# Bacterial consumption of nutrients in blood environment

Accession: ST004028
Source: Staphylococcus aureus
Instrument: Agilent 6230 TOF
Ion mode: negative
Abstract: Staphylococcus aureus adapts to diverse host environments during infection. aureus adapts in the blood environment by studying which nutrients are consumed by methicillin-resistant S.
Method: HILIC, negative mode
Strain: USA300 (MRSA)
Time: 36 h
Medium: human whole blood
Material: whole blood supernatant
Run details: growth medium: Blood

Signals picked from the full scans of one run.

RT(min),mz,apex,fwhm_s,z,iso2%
3.48,498.304,2.1e4,74,-,-
3.48,266.976,1.2e4,11,-,-
3.48,299.144,8.5e3,6,-,-
3.48,310.993,7.0e3,11,-,-
3.48,204.032,6.4e3,12,-,-
3.52,100.002,1.0e4,145,-,-
3.52,174.976,8.9e3,19,-,-
3.52,1037.997,8.5e3,16,-,-
3.52,696.764,6.5e3,27,-,-
3.52,250.058,6.3e3,24,-,-
3.53,400.909,6.8e3,30,-,-
3.55,309.990,2.7e4,103,-,-
3.55,284.966,2.1e4,81,-,-
3.55,252.908,1.8e4,75,-,-
3.55,270.917,1.6e4,8,-,-
3.55,146.030,1.3e4,95,-,-
3.55,174.949,1.2e4,19,-,-
3.55,1015.371,9.4e3,30,-,-
3.55,149.015,8.0e3,14,-,-
3.55,628.093,7.2e3,39,-,-
3.57,214.008,1.4e4,31,-,-
3.57,204.980,1.0e4,13,-,-
3.57,202.092,8.3e3,59,-,-
3.58,154.927,2.8e4,87,-,-
3.58,220.955,1.6e4,14,-,-
3.58,168.988,1.1e4,11,-,-
3.58,445.133,6.5e3,62,-,-
3.58,224.537,6.5e3,8,-,-
3.60,157.977,1.5e4,45,-,-
3.60,147.025,1.4e4,41,-,-
3.62,237.081,1.1e4,18,-,-
3.62,235.091,1.1e4,67,-,-
3.62,633.325,1.0e4,32,-,-
3.62,439.239,9.9e3,10,-,-
3.62,436.280,7.5e3,12,-,-
3.63,156.925,9.1e3,93,-,-
3.63,514.803,8.1e3,69,-,-
3.63,268.905,7.2e3,7,-,-
3.63,268.974,6.5e3,5,-,-
3.63,190.030,6.3e3,37,-,-
3.65,166.014,8.3e3,11,-,-
3.67,144.032,1.8e4,91,-,-
3.67,572.499,9.4e3,76,-,-
3.67,156.927,7.6e3,8,-,-
3.67,202.094,7.6e3,7,-,-
3.67,117.018,6.9e3,119,-,-
3.68,291.995,7.9e3,6,-,-
3.70,183.017,7.2e3,7,-,-
3.70,279.917,7.2e3,15,-,-
3.71,500.279,1.1e4,14,-,-
3.71,137.962,7.0e3,17,-,-
3.71,297.926,7.0e3,8,-,-
3.71,466.260,6.4e3,31,-,-
3.73,480.307,1.3e4,13,1,-
3.73,283.964,9.8e3,9,-,-
3.73,1037.992,9.1e3,8,-,-
3.73,243.045,9.0e3,9,-,-
3.73,341.195,6.3e3,5,-,-
3.75,215.922,1.7e4,74,-,-
3.75,207.009,9.3e3,9,-,-
3.75,180.838,8.7e3,127,-,-
3.75,334.886,6.8e3,8,-,-
3.76,762.472,3.5e4,38,1,-
3.76,254.921,1.6e4,12,-,-
3.76,362.943,7.8e3,26,-,-
3.76,162.965,7.6e3,7,-,-
3.76,601.138,7.0e3,23,-,-
3.78,737.454,1.8e4,51,1,-
3.78,478.293,8.4e3,13,-,-
3.78,551.364,7.5e3,83,-,-
3.78,219.051,6.6e3,9,-,-
3.80,275.917,2.0e4,14,-,-
3.80,94.925,1.0e4,73,-,-
3.80,171.004,8.5e3,55,-,-
3.80,280.900,6.6e3,30,-,-
3.80,874.560,6.5e3,13,1,-
3.80,168.991,6.4e3,14,-,-
3.83,195.935,2.2e4,70,-,-
3.83,193.939,1.1e4,87,-,-
3.83,266.979,9.9e3,13,-,-
3.83,573.494,8.4e3,80,-,-
3.83,304.920,8.3e3,51,-,-
3.83,252.019,7.7e3,10,-,-
3.83,431.127,6.6e3,38,-,-
3.83,310.994,6.3e3,16,-,-
3.85,598.515,2.8e4,77,-,-
3.85,539.137,1.7e4,15,1,38
3.85,270.921,1.6e4,45,-,-
3.85,378.912,8.4e3,12,-,-
3.85,764.482,7.1e3,35,-,-
3.85,305.919,7.1e3,64,-,-
3.86,224.948,1.4e4,18,-,-
3.86,204.975,9.6e3,11,-,-
3.86,243.938,8.7e3,54,-,-
3.86,242.935,8.4e3,47,-,-
3.86,452.276,7.9e3,12,-,-
3.88,278.901,3.0e4,74,-,-
3.88,321.914,2.6e4,73,-,-
3.88,320.915,1.8e4,68,-,-
3.88,160.961,1.8e4,55,-,-
